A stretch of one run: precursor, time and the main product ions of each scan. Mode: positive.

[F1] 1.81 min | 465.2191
[119.0875,14%]
[131.0788,23%]
[197.0850,11%]
[220.1231,71%]
[235.1472,100%]
[237.1667,19%]
[299.1108,17%]
[313.1267,13%]
[331.1353,9%]
[331.1478,48%]

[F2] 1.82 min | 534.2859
[104.1010,12%]
[119.0863,38%]
[328.2910,16%]
[383.1903,78%]
[475.2672,100%]
[475.2935,28%]
[517.2268,58%]
[517.2527,98%]
[517.2818,16%]
[534.2927,13%]

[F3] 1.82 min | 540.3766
[89.0579,25%]
[133.0873,5%]
[309.2744,29%]
[436.1868,32%]
[523.3406,45%]
[531.8480,15%]
[531.8683,50%]
[540.3733,100%]

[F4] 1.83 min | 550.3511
[104.1079,3%]
[119.0806,3%]
[133.0694,28%]
[149.0264,11%]
[184.0721,24%]
[491.2365,20%]
[491.2569,10%]
[533.2814,53%]
[550.3456,100%]

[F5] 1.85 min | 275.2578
[88.1107,21%]
[113.9454,16%]
[113.9518,5%]
[119.0854,6%]
[154.9768,100%]
[156.0007,13%]
[163.1083,26%]
[215.0335,22%]
[256.9608,33%]

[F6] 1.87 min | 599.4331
[104.1076,6%]
[163.1092,3%]
[219.1760,18%]
[319.1919,100%]
[470.2325,14%]
[492.3568,5%]
[512.3835,5%]

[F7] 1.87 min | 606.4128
[309.2759,49%]
[433.1448,13%]
[457.2131,11%]
[532.3517,12%]
[589.3658,9%]
[589.3770,9%]
[589.3937,27%]
[597.9006,73%]
[598.4056,12%]
[606.4180,100%]

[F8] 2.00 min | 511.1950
[86.0982,4%]
[104.1079,20%]
[125.0013,5%]
[184.0736,100%]
[185.0767,16%]
[327.2928,4%]
[455.1371,67%]
[492.3437,24%]
[493.3493,42%]
[511.2001,69%]

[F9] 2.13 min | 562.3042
[74.0981,13%]
[88.1230,3%]
[309.2814,4%]
[411.1684,3%]
[433.1499,3%]
[502.0673,7%]
[504.1979,4%]
[531.2667,7%]
[531.2828,3%]
[562.3025,100%]

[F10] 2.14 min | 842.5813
[177.1103,2%]
[287.1500,3%]
[309.2785,32%]
[354.2115,2%]
[531.2772,6%]
[554.2660,3%]
[783.4214,5%]
[807.5484,2%]
[825.5534,100%]
[842.5825,94%]

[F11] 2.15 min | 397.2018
[111.0433,4%]
[119.0851,37%]
[133.0707,14%]
[295.1886,21%]
[296.1976,100%]
[315.1765,7%]
[356.1943,15%]
[397.1970,84%]

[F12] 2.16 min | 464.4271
[88.1134,30%]
[171.1372,100%]
[292.3009,98%]
[303.2366,19%]
[310.3188,59%]
[390.2738,33%]
[423.3252,44%]
[429.3220,27%]
[446.3062,56%]
[447.3208,31%]

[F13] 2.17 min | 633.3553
[101.1073,3%]
[102.1281,11%]
[103.0899,5%]
[133.0617,2%]
[143.1673,3%]
[355.2856,7%]
[377.1982,12%]
[513.1048,2%]
[573.4158,100%]
[633.3479,11%]

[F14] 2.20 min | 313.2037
[59.0629,2%]
[91.0548,59%]
[149.0226,67%]
[205.0876,24%]
[295.1966,100%]

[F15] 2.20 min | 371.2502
[59.0666,14%]
[173.0105,2%]
[313.1672,8%]
[371.2453,100%]

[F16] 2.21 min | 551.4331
[119.0868,20%]
[120.0918,9%]
[133.0638,4%]
[175.0569,4%]
[238.1730,8%]
[295.1931,100%]
[399.2109,8%]
[431.1249,9%]
[491.1552,4%]
[534.2893,75%]

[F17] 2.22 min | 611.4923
[295.1966,100%]
[313.2093,9%]
[355.2186,3%]
[356.0807,3%]
[551.4009,2%]
[551.4329,78%]

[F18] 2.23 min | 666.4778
[111.0414,4%]
[184.0733,7%]
[239.1494,9%]
[309.2743,4%]
[331.1838,4%]
[393.2941,5%]
[621.3113,12%]
[631.4249,15%]
[631.4469,78%]
[666.4709,100%]

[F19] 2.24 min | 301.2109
[59.0659,1%]
[98.9744,2%]
[142.0884,2%]
[180.9810,15%]
[189.0072,2%]
[241.0318,4%]
[301.2121,100%]

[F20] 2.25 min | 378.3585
[151.0957,14%]
[252.1803,7%]
[256.9617,15%]
[257.9720,22%]
[279.0924,8%]
[295.1864,19%]
[296.2001,6%]
[297.0205,23%]
[361.1013,26%]
[378.3587,100%]

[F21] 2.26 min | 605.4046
[605.2524,2%]
[605.3056,43%]
[605.3393,2%]
[605.3800,35%]
[605.4042,100%]
[605.5007,5%]

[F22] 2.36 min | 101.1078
[56.0630,10%]
[59.0644,48%]
[59.0754,8%]
[60.0465,11%]
[60.0536,5%]
[101.1092,100%]

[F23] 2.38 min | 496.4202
[89.0617,7%]
[133.0853,9%]
[177.1128,6%]
[195.1286,2%]
[239.1554,2%]
[283.1744,54%]
[479.3896,15%]
[479.4201,2%]
[496.4175,100%]

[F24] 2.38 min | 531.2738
[119.0853,47%]
[133.0642,18%]
[531.2797,100%]

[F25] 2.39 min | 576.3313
[119.0861,34%]
[133.0656,10%]
[263.1239,9%]
[307.1174,5%]
[397.1981,7%]
[411.1797,21%]
[516.2775,4%]
[531.2372,6%]
[531.2786,63%]
[576.3251,100%]

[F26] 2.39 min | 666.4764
[239.1425,7%]
[309.2785,29%]
[546.3396,5%]
[631.4372,100%]
[649.2913,36%]
[649.3054,18%]
[649.3433,8%]
[649.4315,3%]
[666.4801,68%]

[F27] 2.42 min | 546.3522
[133.0620,4%]
[327.2313,2%]
[395.1788,5%]
[486.2282,8%]
[487.2681,4%]
[487.2917,24%]
[546.3468,100%]

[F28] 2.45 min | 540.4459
[71.0909,1%]
[89.0606,6%]
[133.0851,7%]
[177.1115,3%]
[221.1377,3%]
[239.1498,3%]
[327.1996,21%]
[480.1916,3%]
[523.4254,29%]
[540.4434,100%]

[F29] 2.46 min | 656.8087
[525.1814,3%]
[526.1833,5%]
[527.1890,8%]
[581.2448,11%]
[582.2445,9%]
[583.2501,36%]
[637.3013,26%]
[638.3091,3%]
[639.3130,100%]
[656.8094,6%]

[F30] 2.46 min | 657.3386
[528.1901,7%]
[581.2484,13%]
[582.2465,9%]
[583.2512,14%]
[584.2524,31%]
[637.3065,32%]
[638.3090,22%]
[639.3157,9%]
[640.3147,100%]
[657.3317,31%]

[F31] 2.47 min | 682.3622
[337.0278,1%]
[393.0817,1%]
[525.1810,3%]
[581.2374,15%]
[637.3046,23%]
[680.1815,1%]
[682.3630,100%]

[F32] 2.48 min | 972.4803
[525.1823,3%]
[581.2439,19%]
[637.3057,100%]
[654.3313,24%]
[972.4810,20%]

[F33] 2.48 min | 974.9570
[581.2419,20%]
[637.3040,100%]
[638.3094,15%]
[639.3123,11%]
[640.3137,5%]
[654.3243,19%]
[655.3331,5%]
[659.2863,76%]
[966.4534,4%]
[974.9562,69%]

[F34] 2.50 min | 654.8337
[337.0241,6%]
[393.0872,5%]
[469.1182,3%]
[525.1803,18%]
[581.2426,61%]
[582.2485,5%]
[637.3041,100%]
[638.3099,16%]

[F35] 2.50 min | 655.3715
[337.0252,3%]
[393.0866,2%]
[394.0908,2%]
[525.1797,3%]
[526.1848,10%]
[581.2434,10%]
[582.2459,38%]
[637.3048,7%]
[638.3075,100%]

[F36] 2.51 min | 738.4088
[100.1102,1%]
[101.1093,1%]
[102.0933,4%]
[102.1293,15%]
[469.1031,2%]
[525.1808,2%]
[581.2147,1%]
[581.2436,14%]
[637.2988,26%]
[738.4133,100%]

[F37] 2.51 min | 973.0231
[525.1780,4%]
[581.2424,20%]
[582.2427,8%]
[637.3051,100%]
[638.3088,45%]
[654.3323,22%]
[655.3350,11%]

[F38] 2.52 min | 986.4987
[581.2435,9%]
[637.3058,94%]
[638.3104,3%]
[654.3330,23%]
[659.2755,9%]
[660.2709,4%]
[675.2502,3%]
[676.2556,5%]
[682.3599,100%]
[986.4907,41%]

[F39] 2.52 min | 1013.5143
[581.2331,12%]
[637.3107,100%]
[654.3406,12%]
[735.2706,33%]
[736.4029,87%]
[736.4308,18%]
[974.8970,19%]
[974.9332,99%]
[1013.5123,43%]
[1013.5290,19%]

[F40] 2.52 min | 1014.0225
[637.3119,100%]
[638.3239,27%]
[659.2885,16%]
[659.3018,18%]
[736.4183,61%]
[737.4128,23%]
[974.9443,39%]
[975.4125,57%]
[975.4529,21%]
[1014.0153,41%]

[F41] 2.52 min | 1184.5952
[119.0844,2%]
[397.1985,5%]
[531.2734,100%]
[548.2963,14%]
[637.3091,4%]
[654.3188,2%]
[1184.5848,25%]

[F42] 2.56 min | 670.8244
[283.2643,12%]
[581.2469,5%]
[610.3168,4%]
[637.3077,10%]
[653.4929,5%]
[656.3571,3%]
[659.2881,100%]
[660.2943,3%]
[670.8280,18%]

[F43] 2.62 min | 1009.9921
[581.2372,10%]
[637.3022,13%]
[638.3086,32%]
[639.3139,22%]
[640.3309,6%]
[659.2900,100%]
[660.2951,6%]
[724.4072,71%]
[725.4141,21%]
[1009.9996,27%]

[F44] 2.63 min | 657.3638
[527.1846,4%]
[528.1882,7%]
[581.2405,13%]
[582.2458,9%]
[583.2475,12%]
[584.2492,35%]
[637.3021,27%]
[638.3102,22%]
[639.3133,7%]
[640.3141,100%]

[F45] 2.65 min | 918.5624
[282.1305,5%]
[282.2822,2%]
[525.1699,3%]
[581.2224,4%]
[581.2562,28%]
[637.3082,100%]
[659.2999,4%]

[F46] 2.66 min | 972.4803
[525.1705,3%]
[581.2402,17%]
[637.3042,100%]
[638.3115,3%]
[654.3286,22%]
[972.4835,27%]

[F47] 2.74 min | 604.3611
[74.0997,21%]
[309.2723,11%]
[402.0001,2%]
[531.2642,4%]
[587.4071,6%]
[604.3613,100%]

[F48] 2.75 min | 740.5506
[102.1285,1%]
[133.0849,1%]
[309.2798,35%]
[441.3727,1%]
[479.2709,1%]
[554.2237,3%]
[659.2769,2%]
[667.3833,1%]
[723.5215,11%]
[740.5503,100%]

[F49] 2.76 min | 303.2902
[138.9698,43%]
[139.0089,100%]
[154.9110,45%]
[173.0851,48%]
[183.0673,33%]
[199.0287,68%]
[209.1239,35%]
[219.1207,31%]
[226.1187,36%]
[285.1592,41%]

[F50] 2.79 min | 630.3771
[100.1152,17%]
[119.0863,10%]
[133.0687,3%]
[263.1293,5%]
[307.1167,2%]
[397.2044,5%]
[411.1819,3%]
[531.2741,52%]
[531.3136,2%]
[630.3845,100%]

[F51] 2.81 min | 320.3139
[89.0627,8%]
[98.9757,7%]
[107.0720,20%]
[158.9980,3%]
[200.0594,6%]
[237.1411,3%]
[237.1690,6%]
[260.1180,3%]
[278.1391,4%]
[303.2885,100%]

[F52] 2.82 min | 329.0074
[80.9774,2%]
[98.9846,100%]
[174.9845,4%]
[174.9966,24%]
[176.9898,19%]
[250.9941,16%]
[252.9973,17%]
[253.0062,9%]
[329.0058,81%]

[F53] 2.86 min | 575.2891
[57.0741,4%]
[223.0513,2%]
[271.2084,14%]
[279.1190,15%]
[321.0227,10%]
[335.1797,27%]
[377.0879,13%]
[433.1541,100%]
[464.0211,4%]
[575.2892,16%]

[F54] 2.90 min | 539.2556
[107.0592,6%]
[144.0514,3%]
[159.0773,32%]
[175.0168,15%]
[231.0789,5%]
[231.0944,2%]
[253.1176,2%]
[445.3651,2%]
[483.1967,15%]
[539.2621,100%]

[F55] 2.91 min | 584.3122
[107.0526,7%]
[131.0830,5%]
[159.0806,33%]
[175.0142,3%]
[231.0762,3%]
[253.1197,11%]
[373.0948,4%]
[483.2002,10%]
[539.2537,100%]
[584.3195,73%]

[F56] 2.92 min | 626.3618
[88.1157,18%]
[163.0722,2%]
[564.1039,7%]
[609.2724,2%]
[626.3582,100%]

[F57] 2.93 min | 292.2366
[84.0828,5%]
[108.0406,19%]
[149.0774,16%]
[151.0805,10%]
[209.1684,61%]
[264.1577,17%]
[292.2374,100%]

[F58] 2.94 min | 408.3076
[81.0217,12%]
[149.0241,19%]
[206.1529,22%]
[221.1766,86%]
[248.1681,13%]
[250.1783,97%]
[266.1725,39%]
[362.3036,29%]
[406.2906,28%]
[408.3086,100%]

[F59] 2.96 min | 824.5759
[309.2718,8%]
[309.2896,12%]
[553.2311,2%]
[613.4451,2%]
[764.3947,5%]
[807.5286,16%]
[807.5595,31%]
[824.5660,100%]

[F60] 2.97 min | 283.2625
[95.0867,31%]
[114.9602,40%]
[137.1265,20%]
[139.1086,25%]
[162.9875,19%]
[163.0256,21%]
[180.9791,17%]
[200.0927,18%]
[265.2577,37%]
[283.2607,100%]

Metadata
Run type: pooled QC
Method: positive ion mode
Study: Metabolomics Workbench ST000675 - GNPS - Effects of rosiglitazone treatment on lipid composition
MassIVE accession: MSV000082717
